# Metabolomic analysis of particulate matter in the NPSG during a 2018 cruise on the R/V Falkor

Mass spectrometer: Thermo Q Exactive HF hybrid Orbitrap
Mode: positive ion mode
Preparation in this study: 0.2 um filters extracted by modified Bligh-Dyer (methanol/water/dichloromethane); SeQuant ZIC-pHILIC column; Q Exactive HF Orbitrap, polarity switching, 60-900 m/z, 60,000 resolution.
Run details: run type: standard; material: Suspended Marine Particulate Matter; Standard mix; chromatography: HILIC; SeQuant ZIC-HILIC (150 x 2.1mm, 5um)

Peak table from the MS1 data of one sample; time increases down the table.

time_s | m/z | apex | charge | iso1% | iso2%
1005 | 122.968 | 4.7e4 | - | - | -
1005 | 142.123 | 4.5e4 | - | - | -
1005 | 332.207 | 3.4e4 | - | - | -
1005 | 253.180 | 3.1e4 | - | - | -
1006 | 253.965 | 4.3e4 | - | - | -
1006 | 185.154 | 3.9e4 | - | - | -
1006 | 142.086 | 3.6e4 | - | - | -
1006 | 278.212 | 3.6e4 | - | - | -
1006 | 523.896 | 3.0e4 | - | - | -
1006 | 136.087 | 2.7e4 | - | - | -
1006 | 96.089 | 2.4e4 | - | - | -
1007 | 241.107 | 3.5e4 | - | - | -
1007 | 167.071 | 3.4e4 | - | - | -
1007 | 108.081 | 3.1e4 | - | - | -
1008 | 207.073 | 3.0e4 | - | - | -
1009 | 186.185 | 3.2e4 | - | - | -
1009 | 316.000 | 2.9e4 | - | - | -
1010 | 167.143 | 2.9e4 | - | - | -
1010 | 177.091 | 2.7e4 | - | - | -
1011 | 145.028 | 3.2e4 | - | - | -
1011 | 273.133 | 3.0e4 | - | - | -
1011 | 251.128 | 2.4e4 | - | - | -
1012 | 103.051 | 4.8e4 | - | - | -
1012 | 129.066 | 2.9e4 | - | - | -
1013 | 98.072 | 9.3e4 | - | - | -
1013 | 243.017 | 3.8e4 | - | - | -
1013 | 165.128 | 3.4e4 | - | - | -
1013 | 96.056 | 3.4e4 | - | - | -
1013 | 172.153 | 3.1e4 | - | - | -
1013 | 353.982 | 3.1e4 | - | - | -
1013 | 151.097 | 2.7e4 | - | - | -
1014 | 269.175 | 3.8e4 | - | - | -
1014 | 499.952 | 3.4e4 | - | - | -
1014 | 112.062 | 2.9e4 | - | - | -
1014 | 93.041 | 2.8e4 | - | - | -
1014 | 415.982 | 2.7e4 | - | - | -
1014 | 352.197 | 2.7e4 | - | - | -
1014 | 123.394 | 3.3e4 | - | - | -
1015 | 117.103 | 4.0e4 | - | - | -
1016 | 247.167 | 4.3e4 | - | - | -
1016 | 603.893 | 3.7e4 | - | - | -
1016 | 153.127 | 3.5e4 | - | - | -
1016 | 278.212 | 3.3e4 | - | - | -
1016 | 145.934 | 2.8e4 | - | - | -
1017 | 84.081 | 9.2e4 | - | - | -
1017 | 210.109 | 5.9e4 | - | - | -
1017 | 222.149 | 3.1e4 | - | - | -
1018 | 169.134 | 3.0e4 | - | - | -
1018 | 126.103 | 2.7e4 | - | - | -
1019 | 95.050 | 9.4e4 | - | - | -
1019 | 207.018 | 3.5e4 | - | - | -
1019 | 163.112 | 3.4e4 | - | - | -
1019 | 249.185 | 3.3e4 | - | - | -
1019 | 167.143 | 3.2e4 | - | - | -
1019 | 227.201 | 2.8e4 | - | - | -
1019 | 354.978 | 2.3e4 | - | - | -
1019 | 144.031 | 2.3e4 | - | - | -
1021 | 350.217 | 4.9e4 | - | - | -
1021 | 220.118 | 2.9e4 | - | - | -
1021 | 245.139 | 2.9e4 | - | - | -
1022 | 156.991 | 3.4e4 | - | - | -
1022 | 196.961 | 3.1e4 | - | - | -
1022 | 178.123 | 3.0e4 | - | - | -
1022 | 132.066 | 3.0e4 | - | - | -
1023 | 72.045 | 3.3e4 | - | - | -
1023 | 157.122 | 3.3e4 | - | - | -
1023 | 290.196 | 3.1e4 | - | - | -
1023 | 173.117 | 3.1e4 | - | - | -
1023 | 105.066 | 3.1e4 | - | - | -
1023 | 143.003 | 2.6e4 | - | - | -
1024 | 251.128 | 2.6e4 | - | - | -
1025 | 164.107 | 5.3e4 | - | - | -
1025 | 171.959 | 3.3e4 | - | - | -
1025 | 83.050 | 2.8e4 | - | - | -
1026 | 328.978 | 3.9e4 | - | - | -
1026 | 229.107 | 3.2e4 | - | - | -
1026 | 649.883 | 3.0e4 | - | - | -
1026 | 131.082 | 2.3e4 | - | - | -
1027 | 228.123 | 3.1e4 | - | - | -
1028 | 354.978 | 2.5e4 | - | - | -
1029 | 122.969 | 7.6e4 | - | - | -
1029 | 244.191 | 3.4e4 | - | - | -
1029 | 332.207 | 3.3e4 | - | - | -
1029 | 171.138 | 3.1e4 | - | - | -
1029 | 139.087 | 3.1e4 | - | - | -
1029 | 353.982 | 2.8e4 | - | - | -
1029 | 241.107 | 2.7e4 | - | - | -
1029 | 225.149 | 2.6e4 | - | - | -
1030 | 123.111 | 4.8e4 | - | - | -
1030 | 267.977 | 3.3e4 | - | - | -
1030 | 119.126 | 2.9e4 | - | - | -
1030 | 93.041 | 2.9e4 | - | - | -
1030 | 202.108 | 2.4e4 | - | - | -
1031 | 219.989 | 3.8e4 | - | - | -
1031 | 523.896 | 3.4e4 | - | - | -
1031 | 99.092 | 3.2e4 | - | - | -
1031 | 249.185 | 3.1e4 | - | - | -
1031 | 315.999 | 2.7e4 | - | - | -
1031 | 135.067 | 2.6e4 | - | - | -
1032 | 112.084 | 2.8e4 | - | - | -
1034 | 502.915 | 4.5e4 | - | - | -
1034 | 126.091 | 2.6e4 | - | - | -
1035 | 115.964 | 3.1e4 | - | - | -
1035 | 177.091 | 3.0e4 | - | - | -
1035 | 227.265 | 2.8e4 | - | - | -
1035 | 126.103 | 2.3e4 | - | - | -
1035 | 161.013 | 2.3e4 | - | - | -
1035 | 90.055 | 2.5e4 | - | - | -
1036 | 211.169 | 2.3e4 | - | - | -
1037 | 648.885 | 2.9e4 | - | - | -
1037 | 207.073 | 2.7e4 | - | - | -
1039 | 156.102 | 4.3e4 | - | - | -
1039 | 253.180 | 2.6e4 | - | - | -
1040 | 415.981 | 2.8e4 | - | - | -
1041 | 302.196 | 2.6e4 | - | - | -
1041 | 240.986 | 2.3e4 | - | - | -
1042 | 83.086 | 3.3e4 | - | - | -
1042 | 147.117 | 3.2e4 | - | - | -
1042 | 350.181 | 2.6e4 | - | - | -
1043 | 178.986 | 3.7e4 | - | - | -
1043 | 123.092 | 3.7e4 | - | - | -
1043 | 173.117 | 3.3e4 | - | - | -
1043 | 172.097 | 2.8e4 | - | - | -
1043 | 72.045 | 2.7e4 | - | - | -
1044 | 320.170 | 3.3e4 | - | - | -
1044 | 135.067 | 2.4e4 | - | - | -
1045 | 289.984 | 3.5e4 | - | - | -
1045 | 192.954 | 3.4e4 | - | - | -
1045 | 241.107 | 3.3e4 | - | - | -
1045 | 105.034 | 3.1e4 | - | - | -
1045 | 122.689 | 3.0e4 | - | - | -
1045 | 187.144 | 3.0e4 | - | - | -
1045 | 123.394 | 3.0e4 | - | - | -
1045 | 228.123 | 2.9e4 | - | - | -
1045 | 98.069 | 2.7e4 | - | - | -
1045 | 278.212 | 2.5e4 | - | - | -
1045 | 144.138 | 2.3e4 | - | - | -
1046 | 146.081 | 3.5e4 | - | - | -
1046 | 149.082 | 2.8e4 | - | - | -
1046 | 207.138 | 2.7e4 | - | - | -
1046 | 269.175 | 2.5e4 | - | - | -
1046 | 98.097 | 2.5e4 | - | - | -
1046 | 83.050 | 2.9e4 | - | - | -
1046 | 147.102 | 2.3e4 | - | - | -
1047 | 85.065 | 3.4e4 | - | - | -
1047 | 118.986 | 3.0e4 | - | - | -
1048 | 212.212 | 3.1e4 | - | - | -
1049 | 84.045 | 3.8e4 | - | - | -
1049 | 605.893 | 3.5e4 | - | - | -
1049 | 285.170 | 3.4e4 | - | - | -
1049 | 172.097 | 3.3e4 | - | - | -
1049 | 416.979 | 2.8e4 | - | - | -
1050 | 73.065 | 3.8e4 | - | - | -
1050 | 160.097 | 3.8e4 | - | - | -
1051 | 207.018 | 3.6e4 | - | - | -
1052 | 145.934 | 3.0e4 | - | - | -
1052 | 234.185 | 2.8e4 | - | - | -
1052 | 253.180 | 2.4e4 | - | - | -
1053 | 123.112 | 4.9e4 | - | - | -
1053 | 239.164 | 3.2e4 | - | - | -
1053 | 290.196 | 2.7e4 | - | - | -
1053 | 229.107 | 2.7e4 | - | - | -
1054 | 199.133 | 4.1e4 | - | - | -
1054 | 364.233 | 3.5e4 | - | - | -
1054 | 177.091 | 3.0e4 | - | - | -
1054 | 183.032 | 3.0e4 | - | - | -
1054 | 168.102 | 2.9e4 | - | - | -
1054 | 131.082 | 2.8e4 | - | - | -
1055 | 222.149 | 2.8e4 | - | - | -
1055 | 227.265 | 2.7e4 | - | - | -
1056 | 171.959 | 3.5e4 | - | - | -
1056 | 353.982 | 3.2e4 | - | - | -
1056 | 161.013 | 2.5e4 | - | - | -
1056 | 99.092 | 2.5e4 | - | - | -
1056 | 187.127 | 2.1e4 | - | - | -
1056 | 158.093 | 3.9e4 | - | - | -
1056 | 178.123 | 3.5e4 | - | - | -
1056 | 163.112 | 3.3e4 | - | - | -
1057 | 238.115 | 6.7e4 | - | - | -
1057 | 122.547 | 4.2e4 | - | - | -
1057 | 112.084 | 2.8e4 | - | - | -
1058 | 165.064 | 4.9e4 | - | - | -
1058 | 176.116 | 3.8e4 | - | - | -
1058 | 243.207 | 2.4e4 | - | - | -
1059 | 270.279 | 3.9e4 | - | - | -
1059 | 151.097 | 3.3e4 | - | - | -
1059 | 191.957 | 3.2e4 | - | - | -
1059 | 241.107 | 3.0e4 | - | - | -
1059 | 123.394 | 2.7e4 | - | - | -
1059 | 135.067 | 2.6e4 | - | - | -
1060 | 142.048 | 5.3e4 | - | - | -
1060 | 130.098 | 4.2e4 | - | - | -
1060 | 289.984 | 3.6e4 | - | - | -
1060 | 258.134 | 3.5e4 | - | - | -
1060 | 245.139 | 2.5e4 | - | - | -
1061 | 165.114 | 4.0e4 | - | - | -
1061 | 157.122 | 3.2e4 | - | - | -
1061 | 225.149 | 2.9e4 | - | - | -
1061 | 648.886 | 2.7e4 | - | - | -
1062 | 129.066 | 3.8e4 | - | - | -
